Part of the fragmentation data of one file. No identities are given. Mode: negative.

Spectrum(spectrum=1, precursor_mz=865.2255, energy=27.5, peak_list={65.0033: 9, 81.0345: 4, 97.0294: 3, 98.0246: 4, 99.0089: 3, 111.0088: 4, 123.0453: 57, 136.9883: 9, 149.0245: 5, 164.9830: 9, 166.0510: 25, 171.0450: 4, 241.0506: 14, 242.0820: 15, 243.0661: 16, 269.0455: 42, 270.0770: 25, 271.0611: 21, 549.1671: 100, 550.1714: 10, 595.1725: 48, 596.1742: 4})

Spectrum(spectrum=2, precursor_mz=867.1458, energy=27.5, peak_list={117.0345: 5, 154.0424: 2, 178.9990: 2, 226.0273: 9, 254.0220: 4, 269.0453: 11, 297.0405: 86, 298.0447: 3, 312.0641: 15, 327.0875: 89, 328.0908: 5, 407.0443: 100, 408.0471: 5})

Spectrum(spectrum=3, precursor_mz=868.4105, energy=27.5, peak_list={183.0121: 8, 197.0280: 17, 198.0358: 4, 311.1690: 100, 312.1720: 4})

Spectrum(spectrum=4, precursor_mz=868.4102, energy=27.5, peak_list={197.0279: 25, 198.0352: 3, 309.2077: 4, 310.2121: 3, 311.1691: 100, 311.2195: 4, 312.1725: 4})

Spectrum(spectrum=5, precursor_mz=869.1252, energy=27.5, peak_list={117.0346: 5, 178.9987: 2, 226.0273: 8, 254.0221: 4, 269.0457: 10, 297.0405: 90, 298.0439: 4, 312.0641: 16, 327.0875: 95, 328.0909: 5, 407.0443: 100, 408.0474: 5})

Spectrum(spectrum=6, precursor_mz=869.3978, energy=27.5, peak_list={61.9883: 8, 121.0296: 16, 122.0374: 16, 132.0219: 18, 134.0376: 61, 135.0450: 6, 149.0244: 26, 149.0609: 8, 150.0324: 100, 151.0397: 9, 160.0168: 84, 161.0238: 7, 165.0559: 76, 175.0402: 85, 193.0508: 46, 195.0662: 28, 282.0906: 10, 335.2235: 8, 341.1036: 29, 629.3338: 68, 673.3196: 19, 869.3990: 44})

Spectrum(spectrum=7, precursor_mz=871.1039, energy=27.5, peak_list={79.9574: 4, 96.9602: 3, 110.0012: 9, 111.0089: 2, 135.0454: 2, 137.9959: 4, 139.0039: 5, 153.0194: 4, 165.9907: 11, 300.0277: 49, 313.0344: 3, 315.0512: 84, 316.0550: 4, 395.0079: 100, 396.0112: 5})

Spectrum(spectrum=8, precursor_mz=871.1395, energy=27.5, peak_list={117.0347: 5, 178.9985: 3, 226.0276: 6, 254.0226: 4, 269.0459: 9, 297.0407: 83, 298.0438: 5, 312.0642: 16, 327.0877: 94, 328.0912: 7, 407.0445: 100, 408.0480: 8, 409.0445: 5})

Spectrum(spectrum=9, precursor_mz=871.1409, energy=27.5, peak_list={117.0344: 5, 178.9987: 3, 226.0273: 8, 254.0228: 3, 269.0456: 10, 271.0622: 4, 272.0644: 2, 297.0406: 94, 298.0440: 5, 312.0640: 17, 327.0875: 100, 328.0904: 5, 407.0444: 96, 408.0475: 5, 409.0458: 4})

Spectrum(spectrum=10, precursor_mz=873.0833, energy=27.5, peak_list={111.0089: 6, 139.0037: 7, 166.9987: 4, 301.0356: 100, 302.0389: 5, 380.9925: 44})

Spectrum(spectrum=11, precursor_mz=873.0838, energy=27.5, peak_list={79.9575: 3, 80.9653: 5, 110.0011: 9, 111.0088: 2, 134.0374: 2, 135.0454: 4, 137.9962: 3, 139.0038: 5, 153.0196: 3, 165.9908: 9, 298.0114: 5, 300.0279: 35, 301.0331: 4, 313.0351: 5, 315.0513: 56, 316.0552: 3, 395.0079: 100, 396.0106: 5})

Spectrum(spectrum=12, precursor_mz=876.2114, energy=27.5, peak_list={65.0033: 2, 110.0011: 3, 111.0089: 10, 135.0453: 3, 136.9881: 2, 139.0038: 10, 151.0038: 2, 164.9830: 3, 166.9986: 2, 239.0347: 2, 241.0513: 2, 269.0457: 5, 283.0248: 2, 301.0354: 100, 302.0386: 4, 398.1354: 4, 477.0675: 62, 478.0702: 3})

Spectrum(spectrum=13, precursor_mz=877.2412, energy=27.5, peak_list={71.0139: 2, 85.0296: 4, 113.0245: 3, 123.0454: 10, 133.0294: 4, 151.0037: 2, 167.0351: 31, 191.0351: 8, 209.0457: 3, 283.0253: 3, 285.0407: 100, 286.0456: 2, 371.0988: 16, 461.0732: 47})

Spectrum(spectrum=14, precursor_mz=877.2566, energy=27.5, peak_list={69.0516: 9, 134.0380: 12, 136.9882: 9, 137.0246: 17, 160.0168: 22, 164.9830: 10, 165.0194: 71, 175.0403: 24, 179.0353: 12, 180.0431: 35, 183.0453: 8, 195.0663: 31, 225.0770: 13, 255.0303: 23, 269.0456: 15, 283.0250: 98, 298.0484: 100, 313.0721: 80, 337.0939: 13, 650.1644: 9, 651.1720: 74, 877.2559: 9})

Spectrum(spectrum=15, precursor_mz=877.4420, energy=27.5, peak_list={183.0121: 4, 197.0278: 20, 198.0359: 5, 297.1531: 100, 298.1564: 3})

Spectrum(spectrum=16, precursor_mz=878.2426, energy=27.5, peak_list={61.9884: 100, 71.0138: 4, 89.0246: 2, 101.0246: 3, 108.0217: 3, 113.0249: 3, 123.0453: 9, 152.0117: 4, 167.0351: 24, 209.0459: 6, 239.0566: 2, 371.0971: 3, 533.1558: 3, 815.2466: 23, 816.2542: 2})

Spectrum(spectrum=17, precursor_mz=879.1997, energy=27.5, peak_list={110.0007: 4, 117.0348: 2, 165.9912: 4, 227.0351: 2, 239.0350: 3, 255.0302: 2, 269.0455: 14, 283.0254: 3, 284.0328: 44, 285.0406: 52, 431.0983: 11, 447.0937: 100, 448.0966: 4})

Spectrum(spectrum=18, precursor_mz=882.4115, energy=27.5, peak_list={79.9572: 2, 96.9602: 84, 265.1480: 100, 266.1510: 4})

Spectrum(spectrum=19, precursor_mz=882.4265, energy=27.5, peak_list={69.8956: 3, 197.0281: 24, 198.0358: 3, 325.1845: 100, 326.1882: 4})

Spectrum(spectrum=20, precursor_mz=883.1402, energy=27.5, peak_list={117.0342: 5, 178.9989: 3, 226.0273: 7, 254.0204: 3, 269.0464: 12, 297.0405: 89, 298.0436: 4, 312.0640: 17, 327.0875: 95, 328.0882: 5, 407.0443: 100, 408.0473: 6})

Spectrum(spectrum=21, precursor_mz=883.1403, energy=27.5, peak_list={79.9575: 17, 117.0351: 5, 163.0039: 4, 178.9984: 2, 198.0319: 2, 226.0273: 9, 254.0220: 2, 268.0378: 65, 269.0448: 11, 283.0613: 31, 297.0405: 84, 298.0426: 3, 312.0638: 16, 327.0874: 92, 328.0910: 4, 363.0182: 78, 364.0213: 5, 407.0445: 100, 408.0472: 4})

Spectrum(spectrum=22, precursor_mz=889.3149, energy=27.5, peak_list={109.0296: 9, 133.0297: 29, 173.0609: 3, 175.0402: 3, 177.0195: 2, 191.0714: 5, 193.0869: 2, 217.0507: 6, 281.0828: 2, 297.0775: 2, 309.0773: 4, 327.0875: 14, 353.1037: 5, 371.1138: 100, 372.1165: 3, 397.0936: 2, 415.1038: 8, 429.1737: 7})

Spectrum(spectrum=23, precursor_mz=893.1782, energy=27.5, peak_list={67.0190: 2, 85.0295: 4, 95.0137: 2, 113.0246: 6, 169.0657: 2, 171.0455: 4, 175.0249: 4, 197.0608: 8, 213.0561: 2, 225.0560: 4, 243.0658: 2, 269.0456: 100, 270.0489: 6, 271.0617: 7, 445.0779: 23, 447.0914: 2})

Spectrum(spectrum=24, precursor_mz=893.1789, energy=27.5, peak_list={71.0138: 2, 85.0296: 4, 113.0246: 6, 175.0249: 3, 185.0610: 2, 187.0404: 2, 213.0557: 4, 239.0349: 2, 241.0510: 2, 285.0407: 100, 286.0440: 2, 461.0730: 49, 462.0768: 2})

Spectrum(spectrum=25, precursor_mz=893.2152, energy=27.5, peak_list={108.0220: 3, 123.0454: 3, 152.0117: 5, 153.0197: 2, 167.0350: 8, 169.0665: 2, 171.0453: 4, 197.0609: 8, 209.0455: 3, 213.0560: 2, 225.0560: 3, 241.0510: 3, 268.0382: 5, 269.0456: 100, 270.0497: 4, 581.1282: 2, 893.2160: 13})

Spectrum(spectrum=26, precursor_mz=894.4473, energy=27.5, peak_list={79.9574: 3, 96.9602: 66, 183.0123: 24, 197.0279: 4, 265.1481: 60, 266.1513: 16, 297.1532: 100, 298.1562: 4, 628.2125: 4})

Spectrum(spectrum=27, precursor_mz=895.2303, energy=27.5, peak_list={65.0034: 2, 110.0010: 3, 111.0090: 13, 135.0454: 4, 136.9884: 2, 139.0038: 13, 151.0038: 3, 164.9829: 2, 165.0194: 3, 165.9908: 2, 166.9982: 3, 177.0190: 2, 300.0278: 4, 301.0357: 100, 302.0388: 2, 895.2311: 10})

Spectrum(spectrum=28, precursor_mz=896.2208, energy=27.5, peak_list={65.0033: 15, 69.0722: 5, 92.9983: 4, 96.9932: 4, 136.9882: 12, 139.0035: 3, 152.0121: 4, 164.9830: 37, 173.0607: 3, 225.0557: 4, 243.0663: 12, 248.0202: 5, 253.0506: 4, 269.0456: 100, 270.0497: 4, 271.0613: 31, 299.0563: 8, 309.0396: 4, 327.0515: 4, 352.0829: 17, 497.1255: 7, 541.1143: 12})

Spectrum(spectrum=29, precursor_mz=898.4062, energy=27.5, peak_list={79.9573: 2, 96.9602: 69, 265.1481: 100})

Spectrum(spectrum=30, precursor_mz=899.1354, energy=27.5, peak_list={136.9883: 4, 164.9835: 5, 245.0823: 5, 255.0306: 6, 283.0251: 55, 285.0407: 2, 297.0401: 2, 298.0483: 40, 299.0192: 2, 313.0721: 100, 314.0759: 4, 393.0293: 68, 394.0287: 2})

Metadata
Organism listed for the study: Scutellaria barbata
Instrument: Q Exactive
Dataset: Reference metabolome of Scutellaria barbata, several tissues, redundant spectra removed
